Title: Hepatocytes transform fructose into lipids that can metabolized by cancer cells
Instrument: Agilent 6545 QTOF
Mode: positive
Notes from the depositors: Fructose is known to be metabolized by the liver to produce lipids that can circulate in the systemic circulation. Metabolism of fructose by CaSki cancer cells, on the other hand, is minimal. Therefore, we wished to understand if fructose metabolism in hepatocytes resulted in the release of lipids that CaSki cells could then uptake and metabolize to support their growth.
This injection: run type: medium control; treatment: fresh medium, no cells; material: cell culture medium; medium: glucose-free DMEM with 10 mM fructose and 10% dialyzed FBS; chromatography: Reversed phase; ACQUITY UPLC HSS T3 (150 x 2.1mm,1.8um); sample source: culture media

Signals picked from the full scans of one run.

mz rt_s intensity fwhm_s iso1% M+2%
412.9 37 3.0e2 3 - -
214.9 39 3.4e2 5 - -
1650.6 40 3.6e2 3 - -
242.9 41 2.7e2 2 - -
487.4 43 3.2e2 5 - -
892.5 43 3.0e2 6 - -
764.8 44 3.9e2 9 - -
412.9 47 3.0e2 9 - -
760.5 50 3.0e2 12 - -
1254.7 53 4.0e2 6 - -
242.9 54 5.2e2 32 - -
588.8 56 3.5e2 7 - -
716.4 56 3.3e2 4 - -
390.9 57 4.2e2 16 - -
1452.7 57 3.4e2 12 - -
804.5 57 3.9e2 39 - -
764.8 57 3.7e2 2 - -
1650.6 58 2.6e2 3 - -
892.5 59 2.5e2 4 - -
214.9 59 3.4e2 5 - -
282.3 60 4.3e2 22 - -
1254.7 60 3.3e2 4 - -
412.9 60 3.2e2 8 - -
588.8 66 3.6e2 7 - -
529.4 68 3.6e2 5 - -
566.8 69 3.2e2 7 - -
214.9 69 3.4e2 4 - -
412.9 70 2.7e2 7 - -
390.9 71 3.3e2 9 - -
487.4 71 3.7e2 21 - -
214.9 73 2.9e2 2 - -
1100.3 76 3.6e2 2 - -
1347.2 77 4.5e2 2 - -
325.1 78 4.3e2 3 - -
225.2 78 4.5e2 7 - -
190.1 79 4.2e2 3 - -
225.2 80 5.1e2 3 - -
208.1 80 4.9e2 2 - -
209.1 80 4.3e2 4 - -
206.1 80 4.1e2 4 - -
